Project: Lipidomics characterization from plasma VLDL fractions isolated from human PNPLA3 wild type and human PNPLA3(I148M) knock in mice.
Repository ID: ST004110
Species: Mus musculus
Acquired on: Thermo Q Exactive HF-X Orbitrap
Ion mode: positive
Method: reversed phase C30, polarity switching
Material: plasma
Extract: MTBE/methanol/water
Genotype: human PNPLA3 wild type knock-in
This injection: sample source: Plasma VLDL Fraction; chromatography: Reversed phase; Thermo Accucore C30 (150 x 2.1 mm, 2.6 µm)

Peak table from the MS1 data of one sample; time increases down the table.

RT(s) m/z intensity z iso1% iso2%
1321 286.2377 1.9e5 - - -
1321 549.4820 1.8e5 - - -
1321 329.0051 1.4e5 - - -
1322 935.8037 5.4e5 - - -
1322 1007.8652 3.6e5 - - -
1322 266.1966 1.9e5 - - -
1322 444.3236 1.8e5 - - -
1323 645.6661 4.0e5 - - -
1323 614.4844 3.7e5 - - -
1323 438.2278 3.1e5 - - -
1323 373.1834 2.3e5 - - -
1323 301.1622 2.0e5 - - -
1323 769.6927 2.0e5 - - -
1323 925.7627 1.9e5 - - -
1323 746.7587 1.8e5 - - -
1323 257.1361 1.8e5 - - -
1323 730.6608 1.7e5 - - -
1323 335.2192 1.7e5 - - -
1323 212.1759 1.7e5 - - -
1323 475.3937 1.7e5 - - -
1323 457.2773 1.6e5 - - -
1323 750.7529 1.4e5 - - -
1323 677.6629 1.4e5 - - -
1324 886.8232 4.9e5 1 58 -
1324 299.1098 3.9e5 - - -
1324 709.6142 3.7e5 - - -
1324 248.1242 2.5e5 - - -
1324 814.7148 2.4e5 - - -
1324 226.2033 2.3e5 - - -
1324 212.1396 2.1e5 - - -
1324 453.3979 1.9e5 - - -
1324 278.1601 1.6e5 - - -
1324 248.1121 1.5e5 - - -
1324 215.1255 5.3e5 - - -
1324 1027.9078 2.6e5 - - -
1324 589.6036 2.3e5 - - -
1324 483.2724 2.2e5 - - -
1324 469.3933 1.7e5 - - -
1324 453.3255 1.4e5 - - -
1325 408.3325 1.9e5 - - -
1325 338.2175 1.6e5 - - -
1326 748.5255 3.0e5 - - -
1326 551.2410 2.5e5 - - -
1326 415.3033 2.4e5 - - -
1326 308.2433 2.2e5 - - -
1326 605.5510 2.1e5 - - -
1326 221.1014 2.0e5 - - -
1326 311.1450 1.6e5 - - -
1327 933.8598 4.3e5 - - -
1327 219.6995 2.6e5 - - -
1327 751.6333 2.3e5 - - -
1327 875.7926 2.3e5 - - -
1327 496.3850 2.2e5 - - -
1327 646.6699 2.1e5 - - -
1327 337.2344 2.1e5 - - -
1327 265.1270 2.1e5 - - -
1327 320.2560 2.0e5 - - -
1327 577.5149 1.9e5 - - -
1327 252.1808 1.8e5 - - -
1327 321.2642 1.8e5 - - -
1327 369.2977 1.5e5 - - -
1327 785.8226 1.4e5 - - -
1328 202.1439 2.9e5 - - -
1328 214.1802 2.0e5 - - -
1328 420.3319 1.9e5 - - -
1328 224.9234 1.7e5 - - -
1330 982.8791 2.9e5 - - -
1331 726.6114 2.5e5 - - -
1331 769.6932 2.3e5 - - -
1331 294.1550 2.1e5 - - -
1331 343.2242 1.8e5 - - -
1331 744.6749 1.8e5 - - -
1331 385.2929 1.7e5 - - -
1331 425.2871 1.6e5 - - -
1331 365.1922 1.6e5 - - -
1331 419.3151 1.6e5 - - -
1332 981.8632 1.7e5 - - -
1332 295.2129 1.9e5 - - -
1332 279.1440 1.8e5 - - -
1332 341.1570 1.7e5 - - -
1332 325.1984 1.5e5 - - -
1333 406.3293 4.2e5 - - -
1333 770.6905 2.7e5 - - -
1333 1050.1343 2.4e5 - - -
1333 231.1199 1.6e5 - - -
1333 378.3214 1.5e5 - - -
1334 722.5896 5.1e5 - - -
1334 739.5732 3.1e5 - - -
1334 287.1466 2.4e5 - - -
1334 743.6784 1.9e5 - - -
1334 291.2540 1.8e5 - - -
1336 263.0816 2.3e5 - - -
1336 775.6956 1.4e5 - - -
1337 640.6039 2.3e5 - - -
1337 565.5378 1.9e5 - - -
1337 791.6901 1.9e5 - - -
1337 475.3938 1.7e5 - - -
1337 733.7262 1.4e5 - - -
1337 327.1778 1.3e5 - - -
1337 283.1872 1.2e5 - - -
1338 886.8237 3.7e5 1 65 -
1338 259.1402 2.8e5 - - -
1338 970.8809 2.4e5 1 70 -
1338 942.8504 1.8e5 - - -
1338 323.1826 1.7e5 - - -
1338 705.6945 1.6e5 - - -
1338 364.3056 1.4e5 - - -
1339 658.5109 2.5e5 - - -
1339 875.7548 2.4e5 - - -
1339 295.1878 2.2e5 - - -
1339 332.1491 1.7e5 - - -
1339 537.5059 1.7e5 - - -
1339 281.1599 1.6e5 - - -
1339 278.1602 1.6e5 - - -
1339 240.1454 1.6e5 - - -
1339 240.1081 1.4e5 - - -
1339 329.0051 1.4e5 - - -
1340 283.2245 3.2e5 - - -
1340 671.5744 2.7e5 - - -
1340 897.7919 2.0e5 - - -
1340 222.1714 1.7e5 - - -
1340 419.3155 1.6e5 - - -
1340 453.3254 1.6e5 - - -
1340 610.5957 1.6e5 - - -
1340 944.8655 6.1e5 1 72 -
1340 384.3473 1.5e5 - - -
1340 547.2894 1.4e5 - - -
1340 400.3215 1.2e5 - - -
1341 261.2425 2.0e5 - - -
1341 345.1886 1.9e5 - - -
1341 731.7217 1.8e5 - - -
1341 549.4819 1.6e5 - - -
1341 909.9778 1.5e5 - - -
1341 225.2075 1.5e5 - - -
1342 329.1571 1.6e5 - - -
1343 392.3137 3.8e5 - - -
1343 430.3644 2.3e5 - - -
1343 1013.9962 1.9e5 - - -
1343 311.2560 1.8e5 - - -
1343 677.6631 1.8e5 - - -
1343 212.1758 1.6e5 - - -
1343 554.5334 1.3e5 - - -
1344 747.5239 5.2e5 - - -
1344 982.8800 2.7e5 - - -
1344 718.7274 2.1e5 - - -
1344 537.5256 1.9e5 - - -
1344 392.2881 1.8e5 - - -
1344 981.8677 1.6e5 - - -
1344 281.2337 1.4e5 - - -
1344 331.2093 1.3e5 - - -
1345 757.7918 2.1e5 - - -
1345 210.0986 2.0e5 - - -
1345 221.1013 1.8e5 - - -
1345 605.6003 1.7e5 - - -
1345 689.6938 1.5e5 - - -
1346 990.8784 2.0e5 - - -
1346 920.8571 1.9e5 - - -
1346 210.0851 1.8e5 - - -
1347 937.8201 2.6e5 - - -
1347 1004.9052 1.5e5 - - -
1348 522.5093 1.5e5 - - -
1349 914.8553 4.7e5 1 56 -
1349 759.6735 3.8e5 - - -
1349 443.1832 3.5e5 - - -
1349 877.8050 2.6e5 - - -
1349 383.3676 1.9e5 - - -
1349 466.3770 1.9e5 - - -
1349 483.2722 1.8e5 - - -
1349 680.6376 1.7e5 - - -
1349 244.1406 1.7e5 - - -
1349 453.3983 1.7e5 - - -
1349 970.8831 2.0e5 - - -
1349 705.5909 1.7e5 - - -
1350 956.8657 3.4e5 1 77 -
1350 994.0736 3.1e5 - - -
1350 407.3347 1.7e5 - - -
1350 221.1759 1.6e5 - - -
1350 354.2851 1.5e5 - - -
1350 264.1812 1.5e5 - - -
1351 977.8875 3.4e5 1 59 -
1351 911.8071 3.3e5 - - -
1351 739.5739 2.5e5 - - -
1351 365.1926 1.7e5 - - -
1351 757.6934 1.6e5 - - -
1352 376.3187 5.2e5 - - -
1352 1021.1014 3.4e5 1 74 -
1352 291.2538 1.8e5 - - -
1352 357.1521 1.4e5 - - -
1353 517.2567 4.4e5 - - -
1353 267.1436 1.9e5 - - -
1353 1068.0775 1.9e5 - - -
1353 549.4820 1.7e5 - - -
1354 814.7152 2.4e5 - - -
1354 989.8628 2.2e5 - - -
1354 743.6782 1.9e5 - - -
1354 457.2773 1.8e5 - - -
1354 231.1201 1.6e5 - - -
1355 993.0709 5.2e5 - - -
1355 409.3122 3.4e5 - - -
1355 938.0098 2.9e5 - - -
1355 212.1494 2.7e5 - - -
1355 766.7187 2.6e5 - - -
1355 340.3324 2.3e5 - - -
1355 308.2433 2.2e5 - - -
1355 432.2384 2.0e5 - - -
1355 787.6889 2.0e5 - - -
1355 209.1650 1.9e5 - - -
1355 475.3938 1.8e5 - - -
1355 778.7846 1.7e5 - - -
1355 1078.1668 1.6e5 - - -
1355 969.9997 1.6e5 - - -
1355 381.3407 1.6e5 - - -
1355 705.5912 1.5e5 - - -
1356 547.2891 1.7e5 - - -
1356 327.1777 1.6e5 - - -
1356 337.2344 1.5e5 - - -
1357 885.7892 2.8e5 - - -
1357 909.9778 1.9e5 - - -
1357 744.6755 1.7e5 - - -
1357 217.1199 1.4e5 - - -
1357 761.6711 2.5e5 - - -
1357 769.6928 2.4e5 - - -
1357 1049.1316 2.3e5 - - -
1357 730.6606 1.8e5 - - -
1357 272.1858 1.5e5 - - -
1358 946.8804 3.7e5 1 55 -
1358 770.6908 2.7e5 - - -
1358 437.1935 2.5e5 - - -
1358 325.1617 2.2e5 - - -
1358 212.1758 1.8e5 - - -
1358 524.3676 1.4e5 - - -
1359 227.1003 3.7e5 - - -
1359 751.6331 2.2e5 - - -
1359 331.2093 1.8e5 - - -
1359 571.4617 1.7e5 - - -
1359 240.1081 1.5e5 - - -
1359 1183.1871 1.5e5 - - -
1359 229.1049 1.2e5 - - -
1360 207.0853 3.2e5 - - -
1360 210.0851 1.7e5 - - -
1360 1077.1624 1.7e5 - - -
1360 301.1263 1.6e5 - - -
1361 965.0389 4.6e5 - - -
1361 233.0786 3.3e5 - - -
1361 908.9748 2.7e5 - - -
1361 750.7531 1.9e5 - - -
1361 255.2180 1.9e5 - - -
1361 258.1562 1.8e5 - - -
1361 329.1938 1.7e5 - - -
1361 775.6952 1.5e5 - - -
1362 920.8645 5.4e5 - - -
1362 942.8847 4.5e5 - - -
1362 364.3422 3.4e5 - - -
1362 341.1117 2.1e5 - - -
1362 311.1828 1.5e5 - - -
1362 244.1405 1.4e5 - - -
1364 493.4737 5.2e5 1 40 -
1364 914.8547 4.7e5 - - -
1364 277.1283 4.3e5 - - -
1364 373.1831 1.7e5 - - -
1364 270.2427 5.6e5 - - -
1364 713.6563 5.3e5 - - -
1364 297.1221 4.7e5 - - -
1364 509.4750 4.6e5 - - -
1364 921.8682 4.1e5 - - -
1364 964.9104 3.9e5 - - -
1364 673.6975 3.8e5 1 70 -
1364 679.6358 3.5e5 - - -
1364 450.3370 3.5e5 - - -
1364 332.1491 3.5e5 - - -
1364 582.5643 3.2e5 - - -
1364 701.7293 3.2e5 - - -
1364 424.3488 2.9e5 - - -
1364 279.1584 2.5e5 - - -
1364 306.3003 2.3e5 - - -
1364 261.1963 2.2e5 - - -
1364 381.3402 2.1e5 - - -
1364 649.6317 2.0e5 - - -
1365 306.2720 5.7e5 - - -
1365 235.2420 5.1e5 - - -
1365 563.5337 4.6e5 - - -
1365 221.2264 4.5e5 - - -
1365 419.3156 4.3e5 - - -
1365 565.5370 4.2e5 - - -
1365 272.9697 3.7e5 - - -
1365 294.1550 3.6e5 - - -
1365 995.9865 3.3e5 1 91 -
1365 703.6900 3.3e5 - - -
1365 481.4439 3.2e5 - - -
1365 591.5660 3.2e5 - - -
1365 638.6279 3.1e5 - - -
1365 593.5692 3.0e5 - - -
1365 729.7601 2.8e5 - - -
1365 207.1493 2.6e5 - - -
1365 360.1808 2.6e5 - - -
1365 210.1602 2.5e5 - - -
1365 1072.0633 2.3e5 - - -
1365 248.1869 2.2e5 - - -
1365 210.0986 1.7e5 - - -
1366 299.2734 5.4e5 - - -
1366 723.5119 4.8e5 1 63 -
1366 621.6000 3.8e5 - - -
1366 1025.9901 3.8e5 - - -
1366 420.3319 3.7e5 - - -
1366 248.1242 3.5e5 - - -
1366 425.3662 3.2e5 - - -
1366 327.3034 3.2e5 - - -
1366 268.1021 3.1e5 - - -
1366 773.7870 2.9e5 - - -
1366 446.3425 2.8e5 - - -
1366 610.5961 2.7e5 - - -
1366 1013.9968 2.5e5 - - -
1366 307.2491 2.4e5 - - -
1366 302.2336 2.3e5 - - -
1366 658.5108 2.2e5 - - -
1366 211.0966 2.1e5 - - -
1366 522.5091 2.0e5 - - -
1366 469.3930 1.9e5 - - -
1366 277.2018 1.8e5 - - -
1367 336.3257 5.7e5 - - -
1367 1098.0888 4.4e5 - - -
1367 1043.0296 4.1e5 1 52 -
1367 717.6144 3.5e5 - - -
1367 255.2108 3.3e5 - - -
1367 665.6003 3.1e5 - - -
1367 637.6248 2.9e5 - - -
1367 701.5827 2.4e5 - - -
1367 577.5136 2.2e5 - - -
1367 301.4898 2.2e5 - - -
1367 204.1241 2.1e5 - - -
1367 453.3980 2.1e5 - - -
1367 321.2644 2.1e5 - - -
1368 209.1537 6.1e5 - - -
1368 278.2689 5.3e5 - - -
1368 496.4211 4.8e5 - - -
1368 224.9224 4.5e5 - - -
1368 537.5061 4.4e5 1 40 -
1368 288.2533 3.9e5 - - -
1368 350.2982 3.8e5 - - -
1368 717.7254 3.7e5 - - -
1368 290.2339 3.2e5 - - -
1368 453.3253 2.7e5 - - -
1368 571.4618 2.6e5 - - -
1368 714.6590 2.6e5 - - -
1368 364.3054 2.5e5 - - -
1368 225.2074 2.5e5 - - -
1368 526.5017 2.4e5 - - -
1368 686.6558 2.2e5 - - -
1368 722.7216 2.1e5 - - -
1368 972.8958 2.1e5 - - -
1368 716.6316 1.9e5 - - -
1368 214.1802 1.8e5 - - -
1369 474.3906 6.2e5 - - -
1369 239.1272 5.6e5 - - -
1369 331.1125 5.3e5 - - -
1369 271.2267 4.5e5 - - -
1369 227.2118 4.3e5 - - -
1369 549.5380 3.1e5 - - -
1369 327.0082 3.0e5 - - -
1369 286.2376 2.9e5 - - -
1369 527.4354 2.9e5 - - -
1369 477.4785 2.8e5 - - -
1369 384.3470 2.7e5 - - -
1369 801.8186 2.5e5 - - -
1369 554.5335 2.5e5 - - -
1369 694.6902 2.4e5 - - -
1369 421.3520 2.4e5 - - -
1369 440.3849 2.1e5 - - -
1369 293.2088 2.1e5 - - -
1369 340.3324 2.1e5 - - -
1369 592.5675 1.8e5 - - -
1370 261.2423 4.2e5 - - -
1370 203.1392 3.1e5 - - -
1370 240.1707 2.3e5 - - -
1371 231.1592 5.0e5 - - -
1371 1042.0256 4.4e5 - - -
1371 219.0862 3.1e5 - - -
1371 452.3585 2.5e5 - - -
1371 230.1241 2.0e5 - - -
1371 309.1536 1.7e5 - - -
1371 232.1546 1.7e5 - - -
1371 894.8490 5.4e5 1 55 -
1371 232.1122 4.2e5 - - -
1371 565.5581 4.0e5 - - -
1371 757.7913 2.4e5 - - -
1371 313.9963 2.0e5 - - -
1371 217.1199 1.9e5 - - -
1371 212.1758 1.8e5 - - -
1372 946.8807 4.3e5 1 66 -
1372 281.1222 3.8e5 - - -
1372 373.1833 2.2e5 - - -
1372 226.1299 2.0e5 - - -
1372 1040.0464 1.9e5 - - -
1372 895.8089 1.9e5 - - -
1373 263.0816 2.4e5 - - -
1373 549.4819 2.2e5 - - -
1373 221.1014 1.8e5 - - -
1373 605.6005 1.8e5 - - -
1373 210.0986 1.8e5 - - -
1373 294.9391 1.7e5 - - -
